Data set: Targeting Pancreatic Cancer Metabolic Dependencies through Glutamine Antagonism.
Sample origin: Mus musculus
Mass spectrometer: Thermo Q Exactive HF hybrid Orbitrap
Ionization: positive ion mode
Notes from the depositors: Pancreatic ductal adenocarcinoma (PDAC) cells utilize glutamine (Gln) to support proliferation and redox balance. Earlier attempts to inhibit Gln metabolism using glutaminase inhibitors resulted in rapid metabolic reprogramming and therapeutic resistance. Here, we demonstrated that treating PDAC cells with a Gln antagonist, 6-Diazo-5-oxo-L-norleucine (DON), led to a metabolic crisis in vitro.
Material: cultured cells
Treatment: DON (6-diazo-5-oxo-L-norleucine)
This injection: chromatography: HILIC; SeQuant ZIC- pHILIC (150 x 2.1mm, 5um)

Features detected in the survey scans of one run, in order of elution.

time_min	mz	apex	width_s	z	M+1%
11.66	398.032	4.4e4	9	-	-
11.68	420.014	3.2e4	9	-	-
11.70	88.076	1.0e5	12	-	-
11.70	72.045	8.5e4	11	-	-
11.70	365.104	3.4e4	19	-	-
11.72	212.152	1.3e5	20	-	-
11.72	122.038	6.2e4	12	-	-
11.72	316.982	3.6e4	9	-	-
11.75	87.056	1.1e5	12	-	-
11.75	116.034	5.2e4	12	-	-
11.77	212.040	1.3e5	19	-	-
11.77	78.090	8.4e4	12	-	-
11.77	121.993	7.4e4	6	-	-
11.77	381.073	3.2e4	7	-	-
11.79	202.070	1.0e5	13	-	-
11.79	147.635	7.2e4	12	-	-
11.79	211.365	6.5e4	28	-	-
11.79	100.076	5.7e4	34	-	-
11.79	212.828	5.5e4	20	-	-
11.79	211.983	5.3e4	53	-	-
11.79	122.009	3.7e4	23	-	-
11.82	568.182	2.2e5	13	1	29
11.82	85.029	1.9e5	12	-	-
11.82	118.086	1.6e5	12	-	-
11.82	122.039	1.4e5	10	-	-
11.82	78.102	1.4e5	8	-	-
11.82	263.073	1.2e5	15	-	-
11.82	132.054	1.0e5	12	-	-
11.82	130.023	8.8e4	14	-	-
11.82	306.128	8.6e4	13	-	-
11.82	226.037	8.4e4	16	-	-
11.82	758.567	8.0e4	70	-	-
11.82	80.050	7.6e4	16	-	-
11.82	85.042	7.4e4	11	-	-
11.82	204.134	6.0e4	15	-	-
11.82	79.042	5.6e4	16	-	-
11.82	101.060	5.2e4	13	-	-
11.82	584.157	5.0e4	8	-	-
11.82	122.061	4.6e4	32	-	-
11.82	125.071	4.6e4	47	-	-
11.82	693.253	4.0e4	10	-	-
11.82	359.192	3.0e4	10	-	-
11.84	98.984	1.3e5	7	-	-
11.84	78.091	1.3e5	7	-	-
11.84	131.034	1.3e5	12	-	-
11.84	153.071	1.1e5	11	-	-
11.84	331.069	5.7e4	11	-	-
11.84	328.110	4.3e4	17	-	-
11.84	202.180	3.5e4	41	-	-
11.84	816.701	3.3e4	40	-	-
11.86	122.016	2.2e5	11	-	-
11.86	121.994	1.6e5	12	-	-
11.86	78.102	1.1e5	5	-	-
11.86	130.023	8.8e4	11	-	-
11.86	236.073	6.8e4	15	-	-
11.86	748.611	6.7e4	21	-	-
11.86	359.147	5.3e4	12	-	-
11.86	212.207	5.1e4	94	-	-
11.86	152.032	4.9e4	11	-	-
11.86	811.665	4.4e4	11	-	-
11.86	142.086	4.0e4	12	-	-
11.86	487.896	3.9e4	15	-	-
11.86	288.104	3.7e4	9	-	-
11.86	201.159	3.7e4	9	-	-
11.86	768.587	3.6e4	14	-	-
11.86	820.642	3.0e4	13	-	-
11.88	329.192	1.6e5	14	-	-
11.88	78.079	1.6e5	11	-	-
11.88	212.038	1.4e5	12	-	-
11.88	148.093	1.3e5	13	-	-
11.88	488.076	1.2e5	10	-	-
11.88	131.047	1.1e5	11	-	-
11.88	787.666	8.6e4	44	1	42
11.88	425.043	8.2e4	24	-	-
11.88	147.996	7.3e4	10	-	-
11.88	148.126	6.7e4	8	-	-
11.88	249.107	6.6e4	13	-	-
11.88	412.112	6.0e4	13	-	-
11.88	147.511	5.6e4	12	-	-
11.88	719.576	5.4e4	48	-	-
11.88	211.983	5.1e4	47	-	-
11.88	148.612	5.0e4	8	-	-
11.88	794.624	5.0e4	39	-	-
11.88	228.231	4.9e4	73	-	-
11.88	151.061	4.8e4	55	-	-
11.88	213.042	4.7e4	52	-	-
11.88	353.051	4.7e4	12	-	-
11.88	546.201	4.4e4	20	-	-
11.91	122.018	2.3e5	9	-	-
11.91	121.995	1.8e5	16	-	-
11.91	78.103	1.8e5	9	-	-
11.91	122.040	1.7e5	12	-	-
11.91	78.091	1.3e5	13	-	-
11.91	353.107	7.8e4	12	-	-
11.91	148.488	6.6e4	9	-	-
11.91	78.114	6.4e4	10	-	-
11.91	163.133	5.9e4	13	-	-
11.91	204.087	4.9e4	15	-	-
11.91	400.243	4.6e4	50	-	-
11.91	177.090	4.1e4	11	-	-
11.91	266.122	4.1e4	13	-	-
11.91	198.123	3.8e4	12	-	-
11.91	78.057	3.4e4	12	-	-
11.93	148.028	1.4e5	5	-	-
11.93	88.076	1.3e5	30	-	-
11.93	375.089	1.0e5	10	-	-
11.93	164.085	9.7e4	9	-	-
11.93	445.163	6.8e4	15	-	-
11.93	301.186	4.7e4	14	-	-
11.93	125.107	4.3e4	8	-	-
11.93	749.622	3.9e4	19	-	-
11.93	184.106	3.8e4	6	-	-
11.95	78.091	1.6e5	5	-	-
11.95	122.040	1.6e5	7	-	-
11.95	78.080	1.4e5	9	-	-
11.95	513.137	1.2e5	16	-	-
11.95	184.037	5.6e4	16	-	-
11.97	122.016	2.1e5	5	-	-
11.97	78.079	1.7e5	5	-	-
11.97	183.531	1.3e5	5	-	-
11.97	78.114	6.8e4	10	-	-
11.97	78.068	6.5e4	12	-	-
11.97	121.974	4.7e4	8	-	-
11.97	227.113	4.7e4	13	-	-
11.97	87.100	4.7e4	29	-	-
11.97	173.092	4.5e4	15	-	-
11.97	488.253	4.4e4	16	-	-
11.97	121.966	4.1e4	17	-	-
11.97	184.170	3.7e4	7	-	-
11.99	184.163	1.8e5	8	-	-
11.99	417.141	1.7e5	13	-	-
11.99	78.103	1.5e5	9	-	-
11.99	121.996	1.4e5	9	-	-
11.99	78.092	1.4e5	8	-	-
11.99	367.086	9.1e4	16	-	-
11.99	78.114	5.9e4	14	-	-
11.99	78.068	5.7e4	17	-	-
11.99	183.976	5.5e4	21	-	-
11.99	241.154	5.0e4	30	-	-
11.99	237.911	4.8e4	335	-	-
11.99	142.086	4.3e4	8	-	-
12.01	122.019	2.2e5	8	-	-
12.01	122.041	1.6e5	13	-	-
12.01	78.080	1.4e5	5	-	-
12.01	78.103	1.3e5	5	-	-
12.01	473.137	1.1e5	18	-	-
12.01	121.995	9.0e4	8	-	-
12.01	734.567	6.2e4	61	1	53
12.01	91.030	5.3e4	40	-	-
12.01	300.006	5.1e4	11	-	-
12.01	184.159	4.5e4	28	-	-
12.01	313.175	4.4e4	47	-	-
12.01	71.073	4.2e4	13	-	-
12.01	562.093	3.9e4	9	-	-
12.04	423.181	1.6e5	15	-	-
12.04	119.058	1.2e5	14	-	-
12.04	449.087	8.2e4	18	-	-
12.04	172.116	7.7e4	11	-	-
12.04	100.051	6.6e4	14	-	-
12.04	246.079	5.0e4	24	-	-
12.04	173.092	4.8e4	7	-	-
12.04	183.662	4.0e4	29	-	-
12.04	785.650	2.9e4	12	-	-
12.06	101.035	2.1e5	12	-	-
12.06	78.104	1.9e5	12	-	-
12.06	184.838	1.8e5	8	-	-
12.06	121.998	1.8e5	12	-	-
12.06	78.092	1.8e5	12	-	-
12.06	264.047	1.7e5	41	-	-
12.06	212.150	1.5e5	24	-	-
12.06	207.059	1.4e5	21	-	-
12.06	184.665	1.2e5	18	-	-
12.06	443.091	8.5e4	12	-	-
12.06	721.591	7.8e4	64	-	-
12.06	78.115	7.6e4	14	-	-
12.06	78.083	7.1e4	19	-	-
12.06	122.030	7.0e4	21	-	-
12.06	78.070	6.4e4	12	-	-
12.06	211.154	5.0e4	65	-	-
12.06	138.055	5.0e4	26	-	-
12.06	420.330	4.8e4	22	-	-
12.06	80.974	4.7e4	14	-	-
12.06	121.975	4.6e4	12	-	-
12.06	423.073	4.2e4	14	-	-
12.06	93.813	3.8e4	21	-	-
12.06	193.134	3.8e4	11	-	-
12.06	122.051	3.7e4	18	-	-
12.08	301.126	2.2e5	11	-	-
12.08	121.999	1.6e5	7	-	-
12.08	78.093	1.6e5	14	-	-
12.08	421.109	1.4e5	14	-	-
12.08	183.485	1.2e5	14	-	-
12.08	361.074	9.0e4	14	-	-
12.08	78.098	6.6e4	27	-	-
12.08	122.064	5.8e4	23	-	-
12.08	71.073	5.6e4	8	-	-
12.08	72.056	5.5e4	10	-	-
12.08	329.004	4.8e4	118	-	-
12.08	166.062	4.0e4	18	-	-
12.08	122.048	3.9e4	40	-	-
12.11	79.044	2.4e5	14	-	-
12.11	78.081	1.5e5	16	-	-
12.11	285.118	1.5e5	16	-	-
12.11	488.091	1.0e5	16	-	-
12.11	122.026	7.2e4	12	-	-
12.11	202.977	7.1e4	26	-	-
12.11	121.045	6.2e4	11	-	-
12.11	77.028	4.8e4	11	-	-
12.11	124.087	4.5e4	58	-	-
12.11	187.144	4.4e4	11	-	-
12.11	202.180	4.3e4	22	-	-
12.11	193.133	4.2e4	59	-	-
12.11	144.065	3.3e4	44	-	-
12.11	121.952	3.1e4	34	-	-
12.11	93.814	3.0e4	37	-	-
12.13	183.313	1.9e5	14	-	-
12.13	184.839	1.8e5	7	-	-
12.13	116.034	1.7e5	12	-	-
12.13	183.483	1.6e5	16	2	25
12.13	399.128	1.4e5	12	-	-
12.13	184.666	1.4e5	32	-	-
12.13	158.154	1.3e5	51	-	-
12.13	184.042	1.1e5	14	-	-
12.13	184.103	8.4e4	18	-	-
12.13	815.697	7.4e4	67	-	-
12.13	391.283	7.0e4	64	-	-
12.13	195.002	6.2e4	21	-	-
12.13	310.112	5.4e4	14	-	-
12.13	122.029	5.1e4	41	-	-
12.13	355.287	4.9e4	47	-	-
12.13	488.260	4.0e4	15	-	-
12.15	184.120	2.2e5	8	-	-
12.15	263.049	2.1e5	40	-	-
12.15	78.081	1.7e5	12	-	-
12.15	122.043	1.6e5	25	-	-
12.15	74.024	1.5e5	12	-	-
12.15	488.084	1.2e5	25	-	-
12.15	122.027	7.4e4	24	-	-
12.15	260.027	6.9e4	11	-	-
12.15	78.116	4.7e4	17	-	-
12.15	122.004	4.5e4	25	-	-
12.15	121.976	4.5e4	27	-	-
12.15	139.050	4.1e4	117	-	-
12.15	78.100	4.1e4	36	-	-
12.15	122.065	3.9e4	24	-	-
12.15	173.165	3.9e4	43	-	-
12.18	184.164	2.2e5	28	-	-
12.18	198.052	1.2e5	15	-	-
12.18	743.142	9.8e4	12	-	-
12.18	178.008	9.3e4	15	-	-
12.18	348.069	8.8e4	19	-	-
12.18	184.045	8.5e4	11	-	-
12.18	427.149	8.3e4	12	-	-
12.18	166.026	7.9e4	25	-	-
12.18	276.166	5.1e4	10	-	-
12.18	184.254	3.7e4	20	-	-
12.18	487.908	3.4e4	24	-	-
12.18	78.058	3.4e4	36	-	-
12.20	122.042	1.7e5	16	-	-
12.20	340.027	1.5e5	44	-	-
12.20	204.087	8.2e4	14	-	-
12.20	748.617	7.7e4	38	-	-
12.20	479.245	6.2e4	14	-	-
12.20	184.114	6.1e4	25	-	-
12.20	184.038	5.3e4	29	-	-
12.20	184.045	5.0e4	20	-	-
12.20	184.170	4.9e4	20	-	-
12.20	213.123	4.8e4	24	-	-
12.20	226.180	4.6e4	9	-	-
12.20	759.570	4.4e4	60	-	-
12.20	195.122	4.4e4	8	-	-
12.22	78.103	1.4e5	7	-	-
12.22	171.138	4.5e4	30	-	-
12.22	121.966	4.3e4	25	-	-
12.22	211.425	3.9e4	12	-	-
12.22	184.008	3.0e4	10	-	-
12.24	213.095	2.0e5	25	-	-
12.24	309.128	1.9e5	14	-	-
12.24	582.059	1.6e5	15	-	-
12.24	183.531	1.5e5	21	-	-
12.24	103.956	1.4e5	76	-	-
12.24	183.313	1.3e5	17	-	-
12.24	78.094	1.3e5	5	-	-
12.24	78.083	1.2e5	6	-	-
12.24	86.065	7.2e4	13	-	-
12.24	347.084	5.7e4	10	-	-
12.24	150.014	5.0e4	9	-	-
12.24	99.056	4.5e4	49	-	-
12.24	378.068	4.3e4	6	-	-
12.24	78.116	4.2e4	14	-	-
12.24	220.081	4.2e4	15	-	-
12.24	201.087	3.6e4	8	-	-
12.24	217.107	3.6e4	23	-	-
12.24	170.096	3.4e4	42	-	-
12.26	186.123	2.4e5	166	-	-
12.26	122.022	1.7e5	8	-	-
12.26	331.110	1.5e5	14	-	-
12.26	172.116	9.0e4	154	-	-
12.26	228.196	6.9e4	75	-	-
12.26	122.000	6.6e4	10	-	-
12.26	212.768	3.4e4	27	-	-
12.26	187.107	3.3e4	38	-	-
12.26	125.071	3.3e4	50	-	-
12.29	122.045	1.1e5	5	-	-
12.29	78.095	9.2e4	12	-	-
12.29	78.083	8.9e4	6	-	-
12.29	78.107	8.4e4	9	-	-
12.29	163.133	8.0e4	166	-	-
12.29	113.071	5.2e4	29	-	-
12.31	176.103	1.7e5	15	-	-
12.31	489.113	1.2e5	11	-	-
12.31	339.344	8.1e4	108	-	-
12.31	360.149	7.5e4	18	-	-
12.31	184.840	6.8e4	8	-	-
12.31	458.054	5.0e4	7	-	-
12.31	213.123	4.8e4	14	-	-
12.31	504.179	4.0e4	10	-	-
12.31	190.107	3.2e4	21	-	-
12.31	78.070	3.0e4	19	-	-
12.33	159.076	1.8e5	11	-	-
12.33	176.103	1.4e5	9	-	-
12.33	436.073	1.2e5	13	-	-
12.33	173.021	1.2e5	11	-	-
12.33	271.103	1.1e5	14	-	-
12.33	253.008	9.8e4	12	-	-
12.33	298.096	8.2e4	17	-	-
12.33	109.076	6.1e4	99	-	-
12.33	257.149	4.2e4	43	-	-
12.33	816.701	3.7e4	38	-	-
12.33	96.064	3.4e4	81	-	-
12.33	445.164	3.1e4	9	-	-
12.33	227.175	3.1e4	46	-	-
12.35	250.093	1.9e5	18	-	-
12.35	253.008	1.3e5	16	-	-
12.35	274.990	5.0e4	10	-	-
12.35	275.052	4.3e4	9	-	-
12.35	420.117	3.8e4	20	-	-
12.37	121.998	9.9e4	27	-	-
12.37	78.104	9.6e4	11	-	-
12.37	365.104	9.3e4	18	-	-
12.37	78.081	8.7e4	9	-	-
12.37	228.037	5.7e4	13	-	-
12.37	138.055	3.4e4	53	-	-
12.37	212.828	3.4e4	16	-	-
12.39	246.155	8.6e4	13	-	-
12.39	219.098	7.0e4	15	-	-
12.41	284.294	3.1e4	33	-	-
12.43	184.839	1.1e5	10	-	-
12.46	315.078	1.1e5	12	-	-
12.46	520.105	1.0e5	16	-	-
12.46	359.021	9.1e4	17	-	-
12.46	498.123	8.6e4	14	-	-
12.46	78.093	8.4e4	18	-	-
12.46	188.055	7.9e4	9	-	-
12.46	147.984	6.0e4	8	-	-
12.46	651.090	6.0e4	10	-	-
12.46	249.107	4.7e4	19	-	-
12.46	96.045	3.8e4	40	-	-
12.46	204.087	3.4e4	13	-	-
12.48	213.015	9.1e4	13	-	-
12.48	347.024	8.0e4	15	-	-
12.48	163.133	5.7e4	12	-	-
12.48	293.083	5.3e4	18	-	-
12.48	293.097	4.0e4	11	-	-
12.48	428.178	4.0e4	14	-	-
12.48	202.977	3.7e4	19	-	-
12.48	128.071	3.0e4	110	-	-
12.50	297.047	1.4e5	13	-	-
12.50	353.013	1.1e5	15	-	-
12.50	415.017	1.0e5	17	-	-
12.50	423.129	9.7e4	14	-	-
12.50	78.081	9.4e4	10	-	-
12.50	78.104	9.2e4	15	-	-
12.50	290.019	8.7e4	14	-	-
12.50	395.107	8.7e4	13	-	-
12.50	456.199	8.6e4	16	-	-
12.50	548.074	7.5e4	11	-	-
12.50	423.077	3.9e4	9	-	-
12.50	217.082	3.8e4	10	-	-
12.50	788.669	3.7e4	51	-	-
12.50	218.150	3.7e4	15	-	-
12.50	190.107	3.7e4	27	-	-
12.50	114.055	3.5e4	18	-	-
12.50	375.024	3.2e4	11	-	-
12.50	103.050	3.1e4	10	-	-
12.53	526.093	9.0e4	11	-	-
12.53	629.108	4.2e4	11	-	-
12.53	184.102	3.1e4	5	-	-
12.55	132.077	1.7e5	14	-	-
12.55	216.014	1.6e5	12	-	-
12.55	548.127	1.0e5	17	-	-
12.55	122.017	9.5e4	9	-	-
12.55	393.035	8.3e4	14	-	-
12.55	78.080	7.4e4	5	-	-
12.55	770.603	3.2e4	31	-	-
12.55	749.622	3.1e4	27	-	-
12.55	147.030	2.9e4	15	-	-
12.57	78.082	7.8e4	8	-	-
12.57	78.094	7.3e4	11	-	-
12.57	488.090	5.8e4	19	-	-
